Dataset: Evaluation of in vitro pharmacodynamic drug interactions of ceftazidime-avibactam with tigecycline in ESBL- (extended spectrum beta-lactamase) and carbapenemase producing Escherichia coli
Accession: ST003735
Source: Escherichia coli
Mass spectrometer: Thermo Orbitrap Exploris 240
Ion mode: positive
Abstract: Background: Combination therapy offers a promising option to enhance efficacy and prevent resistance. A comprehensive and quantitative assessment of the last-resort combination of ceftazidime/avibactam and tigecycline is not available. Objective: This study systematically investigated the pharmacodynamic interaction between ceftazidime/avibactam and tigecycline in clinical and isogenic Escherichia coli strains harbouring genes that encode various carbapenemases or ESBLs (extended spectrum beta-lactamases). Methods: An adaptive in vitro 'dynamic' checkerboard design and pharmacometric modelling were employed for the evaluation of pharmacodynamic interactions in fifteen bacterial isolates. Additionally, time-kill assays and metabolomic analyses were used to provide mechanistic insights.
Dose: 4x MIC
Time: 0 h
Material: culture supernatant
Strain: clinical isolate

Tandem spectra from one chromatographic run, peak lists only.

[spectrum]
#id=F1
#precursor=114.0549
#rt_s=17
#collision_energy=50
mass & int \\
44.049 & 999 \\
52.059 & 166 \\
68.049 & 676 \\
69.070 & 196 \\
114.055 & 437 \\

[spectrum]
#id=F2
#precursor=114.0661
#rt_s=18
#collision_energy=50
mass & int \\
44.049 & 999 \\
61.970 & 150 \\
68.050 & 571 \\
69.070 & 262 \\
114.066 & 806 \\

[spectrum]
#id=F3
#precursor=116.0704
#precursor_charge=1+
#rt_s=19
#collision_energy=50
mass & int \\
70.065 & 999 \\
116.071 & 223 \\

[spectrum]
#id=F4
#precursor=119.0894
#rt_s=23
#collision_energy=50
mass & int \\
72.081 & 273 \\
73.084 & 999 \\
85.073 & 157 \\
94.991 & 172 \\

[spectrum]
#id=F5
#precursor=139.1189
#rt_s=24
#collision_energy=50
mass & int \\
43.028 & 343 \\
70.065 & 698 \\
92.110 & 999 \\
121.040 & 418 \\

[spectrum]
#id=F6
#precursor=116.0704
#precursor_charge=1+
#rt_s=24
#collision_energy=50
mass & int \\
70.065 & 999 \\
116.070 & 235 \\

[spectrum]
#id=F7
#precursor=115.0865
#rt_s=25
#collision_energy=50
mass & int \\
42.501 & 25 \\
45.328 & 25 \\
50.888 & 25 \\
51.183 & 28 \\
70.065 & 999 \\
71.156 & 28 \\
73.528 & 23 \\
100.980 & 26 \\
115.087 & 83 \\

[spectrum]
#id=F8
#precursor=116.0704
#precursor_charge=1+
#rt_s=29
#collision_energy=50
mass & int \\
70.065 & 999 \\
116.070 & 218 \\

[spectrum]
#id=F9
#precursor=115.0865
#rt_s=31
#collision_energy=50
mass & int \\
70.065 & 999 \\
75.992 & 23 \\
97.076 & 34 \\
115.086 & 87 \\

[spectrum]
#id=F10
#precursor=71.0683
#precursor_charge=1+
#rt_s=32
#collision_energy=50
mass & int \\
48.757 & 48 \\
55.372 & 70 \\
71.068 & 999 \\

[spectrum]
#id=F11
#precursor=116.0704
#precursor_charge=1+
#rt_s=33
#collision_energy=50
mass & int \\
70.065 & 999 \\
116.071 & 229 \\

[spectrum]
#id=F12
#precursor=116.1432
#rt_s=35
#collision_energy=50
mass & int \\
70.065 & 999 \\

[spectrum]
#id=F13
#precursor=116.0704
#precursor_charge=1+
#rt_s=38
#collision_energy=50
mass & int \\
70.065 & 999 \\
116.071 & 222 \\

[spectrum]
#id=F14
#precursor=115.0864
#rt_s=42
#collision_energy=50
mass & int \\
41.011 & 26 \\
49.113 & 25 \\
70.065 & 999 \\
70.334 & 27 \\
115.087 & 103 \\

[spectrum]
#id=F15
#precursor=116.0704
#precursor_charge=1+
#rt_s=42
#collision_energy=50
mass & int \\
70.065 & 999 \\
116.070 & 229 \\

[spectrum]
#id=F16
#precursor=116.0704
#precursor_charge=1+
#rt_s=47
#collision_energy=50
mass & int \\
70.065 & 999 \\
116.070 & 232 \\

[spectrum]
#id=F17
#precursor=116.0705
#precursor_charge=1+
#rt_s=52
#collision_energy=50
mass & int \\
70.065 & 999 \\
116.071 & 206 \\

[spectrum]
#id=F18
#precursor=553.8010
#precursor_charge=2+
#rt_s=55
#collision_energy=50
mass & int \\
115.087 & 118 \\
120.297 & 119 \\
127.087 & 767 \\
130.050 & 233 \\
143.118 & 365 \\
147.077 & 319 \\
155.081 & 534 \\
183.149 & 382 \\
187.108 & 153 \\
211.144 & 226 \\
228.413 & 974 \\
229.154 & 304 \\
244.129 & 999 \\
274.586 & 123 \\
835.499 & 157 \\
881.032 & 140 \\
910.534 & 111 \\
936.499 & 134 \\

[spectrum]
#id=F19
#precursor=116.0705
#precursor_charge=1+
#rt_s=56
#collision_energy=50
mass & int \\
70.065 & 999 \\
116.071 & 212 \\

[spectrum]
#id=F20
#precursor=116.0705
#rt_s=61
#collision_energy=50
mass & int \\
70.065 & 999 \\
116.071 & 212 \\

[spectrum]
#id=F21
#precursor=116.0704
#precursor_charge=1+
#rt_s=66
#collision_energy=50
mass & int \\
70.065 & 999 \\
116.071 & 203 \\

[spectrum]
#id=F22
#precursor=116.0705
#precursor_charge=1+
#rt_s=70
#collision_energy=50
mass & int \\
70.065 & 999 \\
116.071 & 223 \\

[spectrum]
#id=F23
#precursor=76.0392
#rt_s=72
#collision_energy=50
mass & int \\
64.462 & 170 \\
76.039 & 999 \\

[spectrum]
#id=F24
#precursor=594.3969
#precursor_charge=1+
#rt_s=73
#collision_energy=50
mass & int \\
148.304 & 105 \\
153.421 & 105 \\
228.398 & 437 \\
228.430 & 999 \\
251.150 & 129 \\
255.941 & 103 \\

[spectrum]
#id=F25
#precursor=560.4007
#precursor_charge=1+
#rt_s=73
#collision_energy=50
mass & int \\
70.065 & 330 \\
72.081 & 999 \\
82.951 & 280 \\
86.096 & 396 \\
122.884 & 306 \\
128.987 & 260 \\
287.193 & 292 \\

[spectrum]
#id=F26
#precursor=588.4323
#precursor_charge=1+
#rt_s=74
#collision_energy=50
mass & int \\
70.065 & 378 \\
86.097 & 999 \\
207.261 & 346 \\
218.217 & 356 \\
339.894 & 329 \\
530.846 & 389 \\
579.281 & 377 \\

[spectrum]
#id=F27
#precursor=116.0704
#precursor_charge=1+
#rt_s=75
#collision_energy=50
mass & int \\
70.065 & 999 \\
116.071 & 227 \\

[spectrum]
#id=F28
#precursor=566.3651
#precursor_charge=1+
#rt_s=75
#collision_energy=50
mass & int \\
67.397 & 301 \\
68.150 & 343 \\
83.615 & 310 \\
88.290 & 315 \\
94.726 & 333 \\
117.633 & 338 \\
228.426 & 999 \\
282.280 & 394 \\
381.958 & 393 \\

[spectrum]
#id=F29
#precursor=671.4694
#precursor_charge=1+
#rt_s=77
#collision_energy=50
mass & int \\
86.096 & 999 \\
167.931 & 417 \\
169.133 & 862 \\
183.149 & 471 \\
194.229 & 390 \\
197.129 & 677 \\
285.974 & 417 \\
299.252 & 370 \\
328.221 & 396 \\
663.955 & 445 \\

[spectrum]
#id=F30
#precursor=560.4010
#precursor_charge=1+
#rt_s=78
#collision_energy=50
mass & int \\
70.974 & 483 \\
72.081 & 999 \\
89.125 & 360 \\
103.977 & 389 \\
125.937 & 389 \\
132.111 & 400 \\
154.177 & 451 \\
495.652 & 486 \\

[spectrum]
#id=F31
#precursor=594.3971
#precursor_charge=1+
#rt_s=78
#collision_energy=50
mass & int \\
228.418 & 999 \\
405.395 & 137 \\
411.943 & 132 \\

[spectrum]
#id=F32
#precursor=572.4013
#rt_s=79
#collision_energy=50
mass & int \\
70.065 & 999 \\
72.080 & 277 \\
86.097 & 439 \\
113.029 & 301 \\
356.405 & 309 \\
502.557 & 305 \\
522.980 & 305 \\

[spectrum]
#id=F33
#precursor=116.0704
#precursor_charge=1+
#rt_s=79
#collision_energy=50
mass & int \\
70.065 & 999 \\
116.071 & 232 \\

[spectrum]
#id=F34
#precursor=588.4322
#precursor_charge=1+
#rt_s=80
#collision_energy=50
mass & int \\
69.630 & 148 \\
86.096 & 298 \\
109.922 & 139 \\
228.397 & 418 \\
228.430 & 999 \\

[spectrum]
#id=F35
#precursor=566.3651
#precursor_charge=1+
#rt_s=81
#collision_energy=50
mass & int \\
61.219 & 100 \\
95.037 & 106 \\
96.352 & 100 \\
112.775 & 100 \\
140.930 & 106 \\
228.395 & 167 \\
228.426 & 999 \\
243.513 & 112 \\
353.489 & 110 \\

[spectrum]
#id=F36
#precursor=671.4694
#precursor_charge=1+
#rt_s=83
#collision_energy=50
mass & int \\
72.081 & 535 \\
86.097 & 927 \\
169.134 & 999 \\
197.127 & 541 \\

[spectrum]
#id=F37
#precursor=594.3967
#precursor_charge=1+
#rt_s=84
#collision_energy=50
mass & int \\
65.574 & 54 \\
93.550 & 56 \\
94.802 & 72 \\
101.911 & 69 \\
122.628 & 62 \\
132.217 & 56 \\
174.406 & 61 \\
228.412 & 999 \\
266.949 & 59 \\

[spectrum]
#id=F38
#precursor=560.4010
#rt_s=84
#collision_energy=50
mass & int \\
66.575 & 302 \\
228.399 & 574 \\
228.432 & 999 \\
260.912 & 250 \\
328.858 & 261 \\
503.959 & 304 \\

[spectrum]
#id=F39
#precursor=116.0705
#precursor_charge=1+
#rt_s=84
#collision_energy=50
mass & int \\
70.065 & 999 \\
116.070 & 221 \\

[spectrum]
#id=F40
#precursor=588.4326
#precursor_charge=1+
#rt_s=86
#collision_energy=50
mass & int \\
70.065 & 953 \\
86.096 & 999 \\
162.044 & 469 \\
276.121 & 522 \\

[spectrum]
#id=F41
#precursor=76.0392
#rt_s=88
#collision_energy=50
mass & int \\
58.065 & 218 \\
76.039 & 999 \\

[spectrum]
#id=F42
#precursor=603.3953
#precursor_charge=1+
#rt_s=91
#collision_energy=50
mass & int \\
86.097 & 999 \\
171.825 & 241 \\
214.144 & 278 \\
216.119 & 228 \\

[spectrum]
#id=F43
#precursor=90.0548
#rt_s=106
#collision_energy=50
mass & int \\
44.049 & 999 \\
90.055 & 58 \\

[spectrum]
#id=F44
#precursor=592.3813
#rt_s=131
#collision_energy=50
mass & int \\
70.065 & 999 \\
86.096 & 684 \\
120.080 & 698 \\
236.811 & 585 \\
386.766 & 678 \\

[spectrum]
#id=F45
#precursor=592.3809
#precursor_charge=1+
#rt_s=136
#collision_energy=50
mass & int \\
67.309 & 122 \\
70.065 & 253 \\
86.096 & 148 \\
89.338 & 108 \\
123.663 & 109 \\
228.407 & 999 \\
228.439 & 260 \\
238.274 & 126 \\

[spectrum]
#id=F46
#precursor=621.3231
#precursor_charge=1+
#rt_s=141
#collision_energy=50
mass & int \\
70.065 & 633 \\
110.071 & 677 \\
251.151 & 999 \\
542.481 & 387 \\
578.119 & 394 \\

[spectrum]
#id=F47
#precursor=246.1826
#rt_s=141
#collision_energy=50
mass & int \\
69.070 & 33 \\
70.073 & 22 \\
86.096 & 999 \\
87.100 & 631 \\

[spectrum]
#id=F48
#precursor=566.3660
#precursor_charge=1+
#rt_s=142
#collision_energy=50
mass & int \\
60.697 & 84 \\
62.109 & 78 \\
70.065 & 112 \\
82.321 & 76 \\
146.980 & 75 \\
228.418 & 999 \\
309.718 & 92 \\

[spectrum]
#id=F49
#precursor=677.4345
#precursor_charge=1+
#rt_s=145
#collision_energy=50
mass & int \\
86.096 & 639 \\
110.072 & 636 \\
182.173 & 394 \\
215.140 & 704 \\
251.150 & 999 \\
312.301 & 326 \\
350.204 & 674 \\
595.482 & 428 \\

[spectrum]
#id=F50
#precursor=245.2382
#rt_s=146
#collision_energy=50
mass & int \\
86.096 & 999 \\
132.101 & 22 \\

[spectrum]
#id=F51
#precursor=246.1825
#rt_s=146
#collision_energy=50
mass & int \\
86.096 & 999 \\
87.100 & 671 \\
132.102 & 23 \\
133.105 & 22 \\

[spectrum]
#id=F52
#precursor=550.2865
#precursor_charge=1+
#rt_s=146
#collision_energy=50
mass & int \\
86.096 & 999 \\
150.021 & 78 \\
245.187 & 122 \\
547.864 & 82 \\

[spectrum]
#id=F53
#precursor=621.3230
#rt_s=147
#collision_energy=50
mass & int \\
70.065 & 956 \\
86.097 & 671 \\
199.217 & 590 \\
251.150 & 999 \\

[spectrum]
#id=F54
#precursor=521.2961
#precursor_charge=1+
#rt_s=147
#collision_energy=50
mass & int \\
70.065 & 563 \\
86.096 & 999 \\
352.328 & 432 \\
449.846 & 473 \\

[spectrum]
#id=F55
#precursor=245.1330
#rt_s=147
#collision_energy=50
mass & int \\
86.096 & 999 \\
132.102 & 26 \\

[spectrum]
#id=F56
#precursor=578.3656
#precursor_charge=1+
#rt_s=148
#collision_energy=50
mass & int \\
61.768 & 287 \\
70.065 & 730 \\
101.523 & 242 \\
228.400 & 683 \\
228.432 & 999 \\
285.371 & 289 \\
311.045 & 241 \\
541.632 & 269 \\

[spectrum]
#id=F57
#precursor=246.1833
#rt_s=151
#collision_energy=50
mass & int \\
69.070 & 40 \\
86.096 & 999 \\
87.100 & 662 \\

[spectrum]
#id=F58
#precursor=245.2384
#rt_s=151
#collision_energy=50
mass & int \\
69.070 & 35 \\
86.096 & 999 \\
132.102 & 21 \\

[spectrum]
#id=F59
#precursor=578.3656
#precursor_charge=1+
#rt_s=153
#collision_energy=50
mass & int \\
68.879 & 518 \\
70.065 & 999 \\
77.106 & 444 \\
79.998 & 450 \\
86.096 & 989 \\
284.918 & 487 \\
355.679 & 608 \\
557.074 & 482 \\

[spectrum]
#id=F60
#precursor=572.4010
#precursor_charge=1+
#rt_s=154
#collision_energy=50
mass & int \\
70.065 & 844 \\
86.096 & 999 \\
149.116 & 208 \\
301.852 & 201 \\

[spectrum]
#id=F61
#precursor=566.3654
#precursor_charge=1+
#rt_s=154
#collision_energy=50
mass & int \\
70.065 & 999 \\
166.202 & 603 \\
251.152 & 591 \\
382.887 & 575 \\

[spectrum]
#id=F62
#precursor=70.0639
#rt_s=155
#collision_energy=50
mass & int \\
43.054 & 11 \\
68.049 & 7 \\
70.065 & 999 \\

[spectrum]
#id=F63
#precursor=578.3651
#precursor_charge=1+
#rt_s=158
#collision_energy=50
mass & int \\
70.065 & 999 \\
82.114 & 345 \\
86.096 & 869 \\
110.072 & 411 \\
169.939 & 313 \\
264.972 & 313 \\
373.796 & 333 \\

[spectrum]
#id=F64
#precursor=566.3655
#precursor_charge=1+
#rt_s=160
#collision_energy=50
mass & int \\
85.408 & 63 \\
207.417 & 60 \\
228.417 & 999 \\

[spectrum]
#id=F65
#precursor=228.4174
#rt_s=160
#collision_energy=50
mass & int \\
70.065 & 999 \\
72.081 & 24 \\
84.044 & 21 \\
86.096 & 36 \\

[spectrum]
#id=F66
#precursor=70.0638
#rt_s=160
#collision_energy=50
mass & int \\
43.054 & 12 \\
68.049 & 7 \\
70.065 & 999 \\

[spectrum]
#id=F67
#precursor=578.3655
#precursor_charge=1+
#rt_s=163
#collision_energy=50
mass & int \\
70.065 & 790 \\
86.096 & 999 \\
110.071 & 376 \\
118.023 & 411 \\
213.085 & 446 \\
251.149 & 485 \\

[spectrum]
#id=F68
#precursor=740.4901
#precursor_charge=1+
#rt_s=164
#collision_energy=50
mass & int \\
104.872 & 338 \\
169.134 & 999 \\
197.128 & 702 \\
212.136 & 314 \\

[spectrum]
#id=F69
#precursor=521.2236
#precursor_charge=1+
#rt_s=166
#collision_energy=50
mass & int \\
61.270 & 155 \\
108.736 & 165 \\
167.549 & 141 \\
172.783 & 133 \\
228.399 & 485 \\
228.431 & 999 \\
384.710 & 145 \\
442.261 & 151 \\

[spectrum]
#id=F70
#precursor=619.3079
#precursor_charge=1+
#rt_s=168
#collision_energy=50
mass & int \\
80.807 & 215 \\
86.311 & 216 \\
97.028 & 269 \\
116.630 & 200 \\
170.743 & 179 \\
173.538 & 186 \\
228.398 & 324 \\
228.428 & 999 \\
270.186 & 190 \\

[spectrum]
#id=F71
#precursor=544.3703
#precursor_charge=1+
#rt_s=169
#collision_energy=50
mass & int \\
70.065 & 999 \\
72.081 & 150 \\
86.096 & 161 \\
229.154 & 212 \\

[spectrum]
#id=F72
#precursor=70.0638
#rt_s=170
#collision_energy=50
mass & int \\
43.054 & 10 \\
68.049 & 6 \\
70.065 & 999 \\

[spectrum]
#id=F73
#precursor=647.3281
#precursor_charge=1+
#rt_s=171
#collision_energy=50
mass & int \\
70.065 & 654 \\
86.096 & 999 \\
265.760 & 399 \\
445.237 & 421 \\

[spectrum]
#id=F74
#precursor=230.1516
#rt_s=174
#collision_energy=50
mass & int \\
70.065 & 999 \\
71.068 & 487 \\
72.081 & 27 \\
86.096 & 40 \\
